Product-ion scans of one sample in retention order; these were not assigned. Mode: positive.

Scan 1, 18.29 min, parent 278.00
BIG PEAKS (> 50 %) | 277.97
MID-SIZE PEAKS (10–50 %) | 276.01 276.46

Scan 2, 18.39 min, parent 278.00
BIG PEAKS (> 50 %) | 276.03 277.96
SMALL PEAKS (≤ 10 %) | 276.25

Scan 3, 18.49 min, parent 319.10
BIG PEAKS (> 50 %) | 319.10
SMALL PEAKS (≤ 10 %) | 316.97

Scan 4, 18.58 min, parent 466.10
BIG PEAKS (> 50 %) | 466.17
SMALL PEAKS (≤ 10 %) | 464.17

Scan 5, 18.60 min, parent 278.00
BIG PEAKS (> 50 %) | 277.96
MID-SIZE PEAKS (10–50 %) | 275.65 276.12

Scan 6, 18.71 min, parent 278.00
BIG PEAKS (> 50 %) | 275.65 276.15 276.49 277.87 278.05
MID-SIZE PEAKS (10–50 %) | 260.08

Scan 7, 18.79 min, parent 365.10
BIG PEAKS (> 50 %) | 363.09 365.16

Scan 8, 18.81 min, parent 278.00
BIG PEAKS (> 50 %) | 278.09
MID-SIZE PEAKS (10–50 %) | 276.49 278.24
SMALL PEAKS (≤ 10 %) | 260.08 276.16

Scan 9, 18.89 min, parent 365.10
BIG PEAKS (> 50 %) | 363.09 365.17
SMALL PEAKS (≤ 10 %) | 364.83

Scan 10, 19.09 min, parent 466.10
BIG PEAKS (> 50 %) | 464.11
MID-SIZE PEAKS (10–50 %) | 463.79
SMALL PEAKS (≤ 10 %) | 463.49

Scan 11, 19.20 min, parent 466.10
BIG PEAKS (> 50 %) | 464.10
MID-SIZE PEAKS (10–50 %) | 463.77
SMALL PEAKS (≤ 10 %) | 466.24

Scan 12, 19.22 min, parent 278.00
BIG PEAKS (> 50 %) | 277.06
MID-SIZE PEAKS (10–50 %) | 277.90
SMALL PEAKS (≤ 10 %) | 276.59 278.16

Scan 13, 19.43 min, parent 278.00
BIG PEAKS (> 50 %) | 276.06 278.06

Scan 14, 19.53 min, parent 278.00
BIG PEAKS (> 50 %) | 276.00 278.02

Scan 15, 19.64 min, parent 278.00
BIG PEAKS (> 50 %) | 275.94 277.97
SMALL PEAKS (≤ 10 %) | 276.20

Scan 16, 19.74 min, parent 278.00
BIG PEAKS (> 50 %) | 277.97
MID-SIZE PEAKS (10–50 %) | 275.94 276.49
SMALL PEAKS (≤ 10 %) | 276.20 278.22

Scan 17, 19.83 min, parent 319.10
BIG PEAKS (> 50 %) | 319.11
MID-SIZE PEAKS (10–50 %) | 317.09

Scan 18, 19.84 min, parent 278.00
BIG PEAKS (> 50 %) | 277.96
MID-SIZE PEAKS (10–50 %) | 261.10 276.49 278.18

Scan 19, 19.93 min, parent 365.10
BIG PEAKS (> 50 %) | 365.09
MID-SIZE PEAKS (10–50 %) | 363.08 365.30

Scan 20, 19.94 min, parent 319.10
BIG PEAKS (> 50 %) | 319.11
SMALL PEAKS (≤ 10 %) | 318.01

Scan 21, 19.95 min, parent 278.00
BIG PEAKS (> 50 %) | 276.20
MID-SIZE PEAKS (10–50 %) | 261.10 275.90 276.40 277.94 278.31

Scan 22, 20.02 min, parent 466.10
BIG PEAKS (> 50 %) | 464.52
SMALL PEAKS (≤ 10 %) | 466.29

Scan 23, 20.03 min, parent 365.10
BIG PEAKS (> 50 %) | 365.12 365.29
SMALL PEAKS (≤ 10 %) | 364.05

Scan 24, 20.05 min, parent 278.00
BIG PEAKS (> 50 %) | 276.23
MID-SIZE PEAKS (10–50 %) | 275.90 277.92 278.30

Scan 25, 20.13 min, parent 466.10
BIG PEAKS (> 50 %) | 464.06

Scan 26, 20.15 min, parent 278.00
BIG PEAKS (> 50 %) | 276.26
SMALL PEAKS (≤ 10 %) | 277.85 278.12 278.32

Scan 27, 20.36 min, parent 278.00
BIG PEAKS (> 50 %) | 277.13
MID-SIZE PEAKS (10–50 %) | 277.93
SMALL PEAKS (≤ 10 %) | 276.65 277.44

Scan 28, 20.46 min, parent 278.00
BIG PEAKS (> 50 %) | 276.05 278.02

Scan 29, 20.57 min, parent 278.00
BIG PEAKS (> 50 %) | 278.11
MID-SIZE PEAKS (10–50 %) | 276.06

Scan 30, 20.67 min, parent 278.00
BIG PEAKS (> 50 %) | 278.11
MID-SIZE PEAKS (10–50 %) | 276.01
SMALL PEAKS (≤ 10 %) | 276.17 276.41

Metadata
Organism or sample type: Heteropterys umbellata
Acquired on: Amazon SL (Bruker Daltonics amaZon series)
Study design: Stems (bark) and leaves of Heteropterys umbellata collected in two Brazilian states were extracted and analysed by LC-MS/MS in MRM mode to quantify isolated compounds. Runs also cover method validation: linearity, recovery and blanks.
Extract: 80% ethanol
Method: LC-MS/MS MRM positive mode, ion trap
Material: leaves
Project: Quantification and validation (MRM) of analysis - compounds isolated from Heteropterys umbellata (Malpighiaceae)
Tags: Malpighiaceae, Plants, Heteropterys umbellata, Quantification, MRM
Accession: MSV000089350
